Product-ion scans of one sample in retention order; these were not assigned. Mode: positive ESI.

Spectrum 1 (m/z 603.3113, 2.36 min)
DOMINANT [over 30%]: 244.113
INTERMEDIATE [5 to 30%]: 70.030; 86.027; 115.057; 127.059; 129.075; 136.049; 143.056; 147.051; 155.057; 169.110; 171.054; 189.066; 197.108; 226.100; 227.085; 233.111; 245.115; 261.108; 407.184; 504.239; 603.311
MINOR [up to 5%]: 130.023; 141.076; 186.102; 242.097; 268.117; 360.182

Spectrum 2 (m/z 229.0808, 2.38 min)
DOMINANT [over 30%]: 181.075; 183.070
INTERMEDIATE [5 to 30%]: 115.025; 125.043; 184.074
MINOR [up to 5%]: 70.029; 118.036; 142.039; 143.046; 146.035; 153.078; 168.047; 182.063; 229.079

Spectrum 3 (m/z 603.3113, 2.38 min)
DOMINANT [over 30%]: 244.113
INTERMEDIATE [5 to 30%]: 70.029; 86.027; 115.057; 127.059; 129.075; 136.049; 143.056; 147.051; 155.057; 169.110; 171.053; 189.066; 197.108; 227.085; 233.111; 245.116; 261.108; 407.185; 603.311
MINOR [up to 5%]: 130.022; 186.102; 198.109; 226.101; 242.097; 268.115; 360.182; 504.240

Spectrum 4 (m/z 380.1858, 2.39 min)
DOMINANT [over 30%]: 130.023; 147.051; 272.121; 315.165; 375.172
INTERMEDIATE [5 to 30%]: 70.029; 84.011; 84.047; 86.027; 86.063; 110.042; 112.057; 115.058; 120.052; 127.059; 129.075; 155.057; 171.053; 173.106; 183.102; 183.127; 200.131; 213.068; 227.096; 244.149; 255.093; 273.124; 376.175

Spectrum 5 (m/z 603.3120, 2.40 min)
DOMINANT [over 30%]: 244.113
INTERMEDIATE [5 to 30%]: 70.029; 127.059; 129.075; 136.049; 147.051; 155.057; 169.111; 171.054; 197.108; 227.085; 233.111; 245.116; 261.108; 407.185; 504.241; 603.312
MINOR [up to 5%]: 86.027; 115.058; 130.023; 143.056; 189.066; 198.109; 226.101; 242.098; 342.170; 360.182; 408.187

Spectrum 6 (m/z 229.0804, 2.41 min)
DOMINANT [over 30%]: 183.070
INTERMEDIATE [5 to 30%]: 115.025; 125.043; 181.075; 184.074
MINOR [up to 5%]: 70.029; 142.039; 144.055; 146.035; 153.078; 168.046; 182.064; 229.079

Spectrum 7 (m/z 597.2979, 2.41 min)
DOMINANT [over 30%]: 70.029; 127.059; 129.075; 155.057; 171.053; 189.066; 226.101; 244.113; 597.298
INTERMEDIATE [5 to 30%]: 86.027; 86.063; 115.058; 143.056; 143.092; 159.053; 169.074; 183.129; 186.101; 187.050; 187.088; 242.098; 268.115; 285.143; 286.160; 311.195; 325.141; 520.259; 568.787

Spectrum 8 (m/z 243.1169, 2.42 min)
DOMINANT [over 30%]: 84.011; 86.063
INTERMEDIATE [5 to 30%]: 70.028; 82.032; 84.048; 87.067; 98.029; 98.944; 103.023; 110.041; 116.956; 120.052; 130.023; 130.037; 132.075; 152.082; 184.057; 195.127; 227.067; 228.083
MINOR [up to 5%]: 105.041; 107.019; 112.059; 122.998; 134.969; 139.034; 154.050; 166.047

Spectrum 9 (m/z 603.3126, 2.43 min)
DOMINANT [over 30%]: 244.113
INTERMEDIATE [5 to 30%]: 70.029; 127.059; 129.075; 136.049; 147.051; 155.057; 169.111; 171.054; 197.108; 227.085; 233.111; 245.116; 261.108; 407.185; 504.242; 603.313
MINOR [up to 5%]: 86.027; 115.057; 130.023; 143.056; 189.066; 198.110; 226.101; 342.171; 360.182; 408.189; 457.240

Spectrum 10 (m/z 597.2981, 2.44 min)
DOMINANT [over 30%]: 70.029; 86.027; 115.057; 127.059; 129.075; 143.056; 155.057; 171.053; 189.066; 226.101; 244.114; 597.304
INTERMEDIATE [5 to 30%]: 86.064; 120.053; 141.076; 143.092; 159.052; 169.075; 183.128; 186.103; 187.050; 187.086; 242.097; 268.115; 285.143; 286.129; 311.195; 510.231

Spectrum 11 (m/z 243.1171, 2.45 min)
DOMINANT [over 30%]: 84.011; 86.063; 120.053; 227.067
INTERMEDIATE [5 to 30%]: 84.049; 96.980; 97.007; 98.945; 105.039; 110.040; 116.957; 122.998; 130.023; 132.075; 133.037; 139.030; 156.057; 166.046; 167.028; 184.055; 195.129; 199.068; 209.054
MINOR [up to 5%]: 132.055; 146.034; 154.049; 155.053; 197.106

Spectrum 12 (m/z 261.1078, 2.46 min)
DOMINANT [over 30%]: 120.052
INTERMEDIATE [5 to 30%]: 86.027; 98.944; 103.023; 160.088; 170.046; 170.073; 187.102; 215.099
MINOR [up to 5%]: 68.013; 70.030; 84.047; 91.022; 93.037; 110.041; 114.026; 116.042; 116.958; 121.057; 129.075; 130.038; 131.022; 152.033; 158.072; 188.086; 195.128; 197.087; 261.108

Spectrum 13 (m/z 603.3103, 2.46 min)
DOMINANT [over 30%]: 127.059; 129.075; 155.057; 171.054; 244.113
INTERMEDIATE [5 to 30%]: 70.029; 86.027; 86.063; 115.057; 120.052; 136.049; 143.056; 143.091; 147.051; 169.074; 169.110; 186.102; 187.050; 187.087; 189.066; 197.108; 226.102; 242.097; 245.115; 261.108; 268.116; 407.186; 603.310

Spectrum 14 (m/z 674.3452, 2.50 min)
DOMINANT [over 30%]: 244.113
INTERMEDIATE [5 to 30%]: 147.051; 233.112; 245.116; 261.108; 268.151; 504.242; 505.245
MINOR [up to 5%]: 70.029; 86.026; 115.057; 127.059; 129.075; 130.023; 143.055; 143.092; 155.057; 171.054; 171.090; 187.087; 189.066; 226.101; 227.085; 234.115; 246.118; 262.111; 407.185; 674.348

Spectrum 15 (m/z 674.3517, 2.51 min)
DOMINANT [over 30%]: 244.113
INTERMEDIATE [5 to 30%]: 147.051; 233.111; 245.116; 261.108; 504.241; 505.245
MINOR [up to 5%]: 70.029; 86.027; 115.057; 127.059; 129.075; 130.023; 136.049; 143.092; 155.057; 171.054; 171.090; 189.066; 226.101; 227.085; 234.114; 246.117; 262.111; 268.151; 407.185; 408.188; 674.347

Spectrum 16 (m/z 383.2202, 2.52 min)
DOMINANT [over 30%]: 127.059; 155.057
INTERMEDIATE [5 to 30%]: 70.029; 86.063; 110.042; 116.042; 120.052; 128.062; 129.075; 156.060; 173.070; 183.128; 240.153
MINOR [up to 5%]: 84.011; 84.048; 86.027; 115.058; 128.045; 143.056; 143.093; 145.072; 169.110; 171.053; 184.130; 211.124; 215.120; 266.110; 268.150

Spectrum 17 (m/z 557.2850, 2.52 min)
DOMINANT [over 30%]: 70.029; 86.027; 86.063; 115.058; 120.052; 127.059; 129.075; 143.056; 143.092; 155.057; 171.054; 189.066; 217.100; 242.097; 244.112; 314.160; 358.689
INTERMEDIATE [5 to 30%]: 159.052; 183.128; 187.051; 226.101; 226.138; 245.098; 300.106; 330.179; 370.201; 533.304; 540.311

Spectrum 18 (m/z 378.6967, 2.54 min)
DOMINANT [over 30%]: 70.029; 84.047; 110.041; 129.075; 155.058; 166.038; 251.134; 263.124
INTERMEDIATE [5 to 30%]: 86.063; 88.006; 120.052; 127.059; 176.097; 178.112; 184.087; 209.072; 221.120; 223.137; 224.157; 226.101; 234.106; 235.103; 244.112; 252.152; 264.127; 336.157; 339.192; 364.165

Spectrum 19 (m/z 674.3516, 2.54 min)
DOMINANT [over 30%]: 244.113
INTERMEDIATE [5 to 30%]: 70.029; 127.059; 147.051; 155.057; 171.054; 189.066; 233.111; 245.116; 261.108; 504.242; 505.245
MINOR [up to 5%]: 86.027; 115.057; 120.052; 129.075; 130.023; 143.056; 143.092; 171.090; 187.086; 226.100; 227.085; 234.114; 242.097; 268.151; 407.186; 674.349

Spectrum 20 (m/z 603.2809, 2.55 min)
DOMINANT [over 30%]: 147.051; 171.054; 183.128; 211.125; 357.203
INTERMEDIATE [5 to 30%]: 70.029; 86.027; 86.063; 115.057; 120.052; 127.059; 129.075; 130.023; 143.056; 155.057; 184.131; 189.066; 212.126; 219.061; 226.101; 242.097; 247.058; 260.145; 344.117; 358.206
MINOR [up to 5%]: 84.047; 226.137; 244.113

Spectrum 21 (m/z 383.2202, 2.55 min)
DOMINANT [over 30%]: 127.059; 155.057; 215.120
INTERMEDIATE [5 to 30%]: 70.029; 84.047; 86.063; 110.041; 116.042; 120.052; 128.063; 129.074; 156.059; 169.110; 183.127; 240.153; 272.146
MINOR [up to 5%]: 115.057; 128.044; 136.049; 143.055; 143.092; 152.046; 171.052; 171.090; 173.070; 216.123; 226.138; 268.149

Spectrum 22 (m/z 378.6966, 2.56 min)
DOMINANT [over 30%]: 84.047; 110.042; 129.075; 166.038; 251.134; 263.124
INTERMEDIATE [5 to 30%]: 70.029; 86.063; 120.052; 127.059; 155.057; 166.063; 176.096; 178.111; 209.073; 221.122; 223.137; 224.157; 226.101; 234.107; 235.103; 244.113; 252.148; 264.127; 336.157; 339.193; 351.240; 364.165

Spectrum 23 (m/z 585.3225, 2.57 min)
DOMINANT [over 30%]: 171.054; 226.101; 486.251; 585.323
INTERMEDIATE [5 to 30%]: 70.029; 86.027; 101.040; 115.058; 127.059; 129.075; 143.056; 148.035; 155.057; 169.111; 189.066; 197.108; 198.105; 214.136; 227.103; 242.133; 244.113; 307.164; 325.176; 339.193; 371.184; 438.265; 469.225; 487.255

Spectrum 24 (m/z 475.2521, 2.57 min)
DOMINANT [over 30%]: 70.029; 136.049; 169.111; 197.108; 233.111; 261.108; 279.120
INTERMEDIATE [5 to 30%]: 86.027; 86.063; 115.057; 116.042; 120.052; 127.059; 129.075; 141.076; 143.055; 143.092; 155.057; 157.109; 171.054; 183.128; 189.066; 198.110; 226.101; 234.114; 262.111; 360.182; 376.178

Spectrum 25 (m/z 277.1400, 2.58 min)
DOMINANT [over 30%]: 107.019; 136.049
INTERMEDIATE [5 to 30%]: 70.029; 86.063; 91.022; 119.021; 120.053; 121.036; 130.024; 137.052; 148.051; 169.111; 171.089; 183.127; 204.118; 211.125
MINOR [up to 5%]: 84.011; 84.047; 108.023; 110.042; 114.062; 126.064; 129.074; 135.040; 147.019; 147.051; 232.115; 244.110

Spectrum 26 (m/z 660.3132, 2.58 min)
DOMINANT [over 30%]: 127.059; 129.075; 155.057; 171.054; 183.128; 189.066; 284.091; 412.154; 657.337; 657.828; 658.332; 660.313
INTERMEDIATE [5 to 30%]: 70.029; 86.027; 86.063; 115.058; 116.042; 120.052; 143.055; 211.125; 226.102; 226.138; 242.097; 244.113; 246.165; 268.115; 301.118; 555.282

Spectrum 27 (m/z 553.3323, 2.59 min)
DOMINANT [over 30%]: 244.113
INTERMEDIATE [5 to 30%]: 70.029; 147.051; 183.128; 211.125; 227.085; 245.116; 553.332
MINOR [up to 5%]: 86.063; 120.052; 126.027; 127.059; 129.075; 130.023; 148.054; 155.057; 169.111; 171.054; 184.131; 197.108; 212.128; 226.101; 246.117; 292.189; 310.200; 343.187; 407.259; 440.245

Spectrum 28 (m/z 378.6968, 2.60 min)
DOMINANT [over 30%]: 84.047; 110.041; 129.075; 166.038; 251.134; 263.124
INTERMEDIATE [5 to 30%]: 70.029; 86.063; 120.052; 166.063; 176.097; 178.112; 209.073; 221.121; 223.138; 224.158; 226.101; 234.107; 235.104; 243.071; 244.112; 264.128; 322.166; 336.155; 339.192; 351.239; 364.165; 377.137

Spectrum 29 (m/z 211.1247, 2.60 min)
DOMINANT [over 30%]: 70.029; 138.101; 154.049; 211.125
INTERMEDIATE [5 to 30%]: 86.063; 98.028; 114.062; 153.042; 155.056; 155.130; 183.128; 194.097
MINOR [up to 5%]: 69.034; 110.030; 111.997; 113.041; 125.043; 126.015; 126.051; 127.059; 137.045; 139.105; 156.059; 166.099; 167.132; 184.132; 209.108

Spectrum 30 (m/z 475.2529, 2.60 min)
DOMINANT [over 30%]: 70.029; 86.063; 129.075; 136.049; 155.057; 169.110; 171.054; 189.066; 197.108; 233.111; 261.108; 279.121
INTERMEDIATE [5 to 30%]: 84.047; 86.027; 110.042; 115.058; 116.041; 120.053; 127.059; 133.034; 143.056; 143.092; 157.109; 221.085; 226.100; 226.137; 234.115; 249.082

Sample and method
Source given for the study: Skin microbe isolates
Instrument: impact HD
Run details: setting: human skin isolate; medium: TSB; extract: SPE HLB, 100% MeOH elution; material: culture extract of skin isolate
Title: Human Skin Microbiome Isolates
